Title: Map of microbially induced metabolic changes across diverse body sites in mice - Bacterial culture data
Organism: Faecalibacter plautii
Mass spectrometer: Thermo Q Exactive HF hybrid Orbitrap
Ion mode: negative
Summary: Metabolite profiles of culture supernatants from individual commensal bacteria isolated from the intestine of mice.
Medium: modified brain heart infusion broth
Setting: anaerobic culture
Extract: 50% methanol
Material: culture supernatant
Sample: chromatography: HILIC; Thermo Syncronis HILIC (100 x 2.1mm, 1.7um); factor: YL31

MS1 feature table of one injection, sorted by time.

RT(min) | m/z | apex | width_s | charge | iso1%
4.45 | 275.958 | 1.0e4 | 5 | - | -
4.45 | 227.139 | 1.0e4 | 9 | - | -
4.45 | 323.968 | 1.0e4 | 22 | - | -
4.46 | 362.147 | 6.8e4 | 5 | 1 | 14
4.46 | 411.187 | 5.5e4 | 5 | 1 | 19
4.46 | 389.166 | 2.6e4 | 5 | - | -
4.46 | 434.158 | 2.3e4 | 3 | - | -
4.46 | 190.071 | 2.0e4 | 6 | - | -
4.46 | 196.978 | 1.5e4 | 17 | - | -
4.46 | 228.087 | 1.4e4 | 5 | - | -
4.46 | 399.138 | 1.4e4 | 3 | - | -
4.46 | 394.158 | 1.3e4 | 5 | - | -
4.46 | 471.207 | 1.3e4 | 4 | - | -
4.46 | 242.028 | 1.2e4 | 6 | - | -
4.46 | 315.031 | 1.1e4 | 6 | - | -
4.46 | 302.942 | 1.1e4 | 5 | - | -
4.46 | 454.082 | 1.1e4 | 3 | - | -
4.47 | 377.156 | 4.6e4 | 4 | 1 | 24
4.47 | 115.020 | 3.8e4 | 21 | - | -
4.47 | 568.296 | 2.6e4 | 3 | 1 | 27
4.47 | 172.946 | 1.5e4 | 49 | - | -
4.47 | 426.095 | 1.4e4 | 5 | - | -
4.47 | 191.931 | 1.1e4 | 27 | - | -
4.48 | 144.030 | 8.8e4 | 6 | - | -
4.48 | 483.244 | 4.7e4 | 3 | - | -
4.48 | 277.095 | 4.4e4 | 4 | - | -
4.48 | 341.043 | 3.9e4 | 3 | - | -
4.48 | 238.128 | 3.4e4 | 16 | - | -
4.48 | 89.040 | 3.0e4 | 4 | - | -
4.48 | 348.116 | 2.9e4 | 4 | - | -
4.48 | 322.103 | 2.8e4 | 6 | - | -
4.48 | 353.131 | 2.2e4 | 4 | - | -
4.48 | 401.959 | 2.1e4 | 3 | - | -
4.48 | 361.114 | 1.6e4 | 6 | - | -
4.48 | 197.129 | 1.4e4 | 4 | - | -
4.48 | 242.115 | 1.4e4 | 3 | - | -
4.48 | 144.943 | 1.4e4 | 28 | - | -
4.48 | 403.956 | 1.3e4 | 4 | - | -
4.48 | 298.139 | 1.3e4 | 11 | - | -
4.48 | 282.154 | 1.1e4 | 16 | - | -
4.48 | 279.092 | 1.0e4 | 3 | - | -
4.50 | 159.029 | 4.2e4 | 7 | - | -
4.50 | 366.129 | 1.3e4 | 7 | - | -
4.50 | 312.074 | 1.1e4 | 7 | - | -
4.52 | 222.810 | 4.0e4 | 4 | - | -
4.53 | 102.948 | 4.9e4 | 31 | - | -
4.53 | 241.822 | 3.2e4 | 6 | - | -
4.53 | 199.108 | 2.7e4 | 9 | - | -
4.53 | 248.843 | 1.3e4 | 10 | - | -
4.53 | 250.071 | 1.2e4 | 5 | - | -
4.53 | 151.996 | 1.2e4 | 28 | - | -
4.53 | 136.909 | 1.0e4 | 27 | - | -
4.54 | 84.990 | 6.8e4 | 25 | - | -
4.54 | 102.956 | 2.6e4 | 33 | - | -
4.54 | 267.856 | 2.5e4 | 7 | - | -
4.54 | 243.819 | 1.7e4 | 5 | - | -
4.54 | 398.090 | 1.1e4 | 22 | - | -
4.56 | 283.067 | 1.1e5 | 6 | 1 | 8
4.56 | 246.846 | 4.2e4 | 11 | - | -
4.56 | 244.849 | 4.2e4 | 11 | - | -
4.56 | 157.036 | 4.2e4 | 5 | - | -
4.56 | 222.810 | 3.7e4 | 7 | - | -
4.56 | 443.190 | 1.9e4 | 10 | - | -
4.56 | 180.899 | 1.5e4 | 27 | - | -
4.56 | 215.885 | 1.5e4 | 12 | - | -
4.57 | 185.949 | 4.6e4 | 26 | - | -
4.57 | 339.198 | 3.8e4 | 11 | - | -
4.57 | 332.099 | 1.6e4 | 26 | - | -
4.57 | 416.166 | 1.1e4 | 6 | - | -
4.58 | 113.035 | 5.8e4 | 6 | - | -
4.58 | 143.046 | 2.3e4 | 6 | - | -
4.58 | 213.888 | 2.2e4 | 12 | - | -
4.58 | 175.957 | 1.3e4 | 23 | - | -
4.58 | 376.113 | 1.2e4 | 4 | - | -
4.58 | 271.129 | 1.0e4 | 7 | - | -
4.59 | 173.056 | 1.0e5 | 6 | 1 | 7
4.59 | 202.035 | 7.4e4 | 6 | - | -
4.59 | 325.183 | 6.7e4 | 10 | 1 | 19
4.59 | 387.048 | 3.6e4 | 5 | - | -
4.59 | 173.962 | 3.2e4 | 27 | - | -
4.59 | 145.931 | 2.8e4 | 23 | - | -
4.59 | 405.953 | 1.3e4 | 4 | - | -
4.59 | 336.040 | 1.3e4 | 5 | - | -
4.59 | 302.087 | 1.2e4 | 6 | - | -
4.59 | 189.931 | 1.2e4 | 26 | - | -
4.59 | 258.915 | 1.1e4 | 11 | - | -
4.60 | 341.043 | 7.8e4 | 5 | 1 | 10
4.60 | 348.116 | 6.4e4 | 5 | - | -
4.60 | 326.095 | 6.2e4 | 5 | 1 | 12
4.60 | 100.926 | 6.1e4 | 24 | - | -
4.60 | 331.150 | 5.0e4 | 4 | 1 | 17
4.60 | 403.956 | 4.8e4 | 4 | - | -
4.60 | 353.131 | 4.7e4 | 4 | 1 | 20
4.60 | 401.959 | 4.6e4 | 4 | - | -
4.60 | 242.115 | 3.9e4 | 5 | - | -
4.60 | 197.129 | 3.9e4 | 5 | - | -
4.60 | 299.077 | 3.0e4 | 4 | - | -
4.60 | 505.226 | 3.0e4 | 3 | - | -
4.60 | 396.061 | 3.0e4 | 3 | - | -
4.60 | 526.224 | 2.6e4 | 5 | - | -
4.60 | 261.087 | 2.2e4 | 4 | - | -
4.60 | 325.079 | 2.0e4 | 5 | - | -
4.60 | 369.030 | 1.7e4 | 7 | - | -
4.60 | 263.100 | 1.6e4 | 6 | - | -
4.60 | 300.101 | 1.5e4 | 4 | - | -
4.60 | 329.086 | 1.4e4 | 5 | - | -
4.60 | 253.092 | 1.1e4 | 9 | - | -
4.60 | 390.223 | 1.0e4 | 3 | - | -
4.61 | 151.060 | 9.4e4 | 10 | - | -
4.61 | 328.186 | 9.1e4 | 5 | 1 | 15
4.61 | 421.181 | 3.9e4 | 5 | 1 | 19
4.61 | 197.066 | 2.9e4 | 9 | - | -
4.61 | 273.108 | 1.0e4 | 5 | - | -
4.63 | 311.167 | 5.7e4 | 11 | - | -
4.63 | 89.008 | 4.0e4 | 7 | - | -
4.63 | 257.818 | 3.4e4 | 8 | - | -
4.63 | 255.821 | 3.1e4 | 9 | - | -
4.63 | 174.001 | 2.7e4 | 8 | - | -
4.63 | 243.061 | 2.3e4 | 10 | - | -
4.63 | 188.932 | 2.1e4 | 26 | - | -
4.63 | 207.918 | 1.9e4 | 7 | - | -
4.63 | 259.815 | 1.1e4 | 8 | - | -
4.63 | 190.949 | 1.0e4 | 35 | - | -
4.64 | 201.801 | 7.0e4 | 10 | - | -
4.64 | 193.815 | 3.8e4 | 10 | - | -
4.64 | 369.114 | 3.4e4 | 30 | - | -
4.64 | 101.980 | 2.7e4 | 8 | - | -
4.64 | 192.928 | 2.2e4 | 15 | - | -
4.65 | 387.139 | 2.8e4 | 5 | - | -
4.65 | 285.144 | 2.4e4 | 5 | - | -
4.65 | 208.855 | 1.1e4 | 5 | - | -
4.66 | 388.186 | 4.4e4 | 4 | - | -
4.66 | 392.142 | 4.4e4 | 3 | - | -
4.66 | 215.103 | 2.0e4 | 8 | - | -
4.66 | 262.038 | 1.7e4 | 5 | - | -
4.66 | 199.977 | 1.7e4 | 35 | - | -
4.66 | 297.151 | 1.6e4 | 10 | - | -
4.66 | 153.868 | 1.4e4 | 29 | - | -
4.66 | 316.150 | 1.2e4 | 8 | - | -
4.66 | 256.022 | 1.2e4 | 4 | - | -
4.67 | 241.972 | 6.2e4 | 34 | - | -
4.67 | 242.012 | 5.2e4 | 4 | - | -
4.67 | 245.059 | 4.2e4 | 5 | - | -
4.67 | 252.087 | 3.3e4 | 5 | - | -
4.67 | 245.965 | 3.3e4 | 35 | - | -
4.67 | 280.102 | 1.9e4 | 8 | - | -
4.67 | 517.228 | 1.7e4 | 4 | - | -
4.67 | 175.024 | 1.6e4 | 5 | - | -
4.67 | 343.124 | 1.6e4 | 7 | - | -
4.67 | 188.044 | 1.4e4 | 3 | - | -
4.67 | 315.988 | 1.3e4 | 9 | - | -
4.67 | 435.153 | 1.3e4 | 4 | - | -
4.67 | 302.098 | 1.2e4 | 7 | - | -
4.67 | 264.073 | 1.2e4 | 3 | - | -
4.68 | 61.997 | 3.4e4 | 9 | - | -
4.68 | 321.172 | 2.7e4 | 3 | - | -
4.68 | 501.200 | 2.4e4 | 5 | - | -
4.68 | 294.129 | 2.4e4 | 9 | - | -
4.68 | 277.139 | 2.0e4 | 9 | - | -
4.68 | 300.791 | 1.8e4 | 4 | - | -
4.68 | 616.296 | 1.6e4 | 2 | - | -
4.68 | 283.981 | 1.5e4 | 6 | - | -
4.68 | 185.092 | 1.4e4 | 9 | - | -
4.68 | 161.913 | 1.3e4 | 18 | - | -
4.69 | 406.127 | 9.5e4 | 2 | 1 | 23
4.69 | 382.046 | 4.1e4 | 5 | - | -
4.69 | 228.986 | 3.6e4 | 14 | - | -
4.69 | 265.076 | 3.3e4 | 4 | - | -
4.69 | 600.268 | 2.6e4 | 5 | - | -
4.69 | 93.045 | 2.5e4 | 9 | - | -
4.69 | 412.020 | 2.3e4 | 7 | - | -
4.69 | 259.081 | 2.1e4 | 7 | - | -
4.69 | 374.101 | 1.7e4 | 4 | - | -
4.69 | 63.992 | 1.4e4 | 14 | - | -
4.69 | 345.126 | 1.3e4 | 7 | - | -
4.69 | 473.169 | 1.3e4 | 2 | - | -
4.69 | 229.958 | 1.2e4 | 7 | - | -
4.70 | 360.176 | 7.6e4 | 7 | - | -
4.70 | 229.936 | 3.8e4 | 11 | - | -
4.70 | 266.983 | 2.2e4 | 8 | - | -
4.70 | 419.155 | 2.0e4 | 4 | - | -
4.70 | 269.939 | 1.9e4 | 7 | - | -
4.70 | 124.954 | 1.8e4 | 9 | - | -
4.70 | 59.996 | 1.5e4 | 11 | - | -
4.70 | 182.093 | 1.5e4 | 4 | - | -
4.70 | 638.174 | 1.4e4 | 2 | - | -
4.70 | 154.998 | 1.1e4 | 4 | - | -
4.71 | 263.079 | 1.1e5 | 5 | - | -
4.71 | 228.100 | 7.6e4 | 4 | - | -
4.71 | 355.014 | 7.5e4 | 5 | - | -
4.71 | 477.194 | 6.7e4 | 4 | 1 | 33
4.71 | 295.090 | 5.2e4 | 6 | - | -
4.71 | 430.082 | 4.0e4 | 10 | - | -
4.71 | 456.069 | 3.8e4 | 4 | - | -
4.71 | 189.040 | 3.6e4 | 5 | - | -
4.71 | 456.210 | 3.0e4 | 4 | - | -
4.71 | 307.059 | 2.5e4 | 4 | - | -
4.71 | 459.244 | 2.5e4 | 5 | - | -
4.71 | 225.965 | 2.0e4 | 5 | - | -
4.71 | 128.417 | 2.0e4 | 8 | - | -
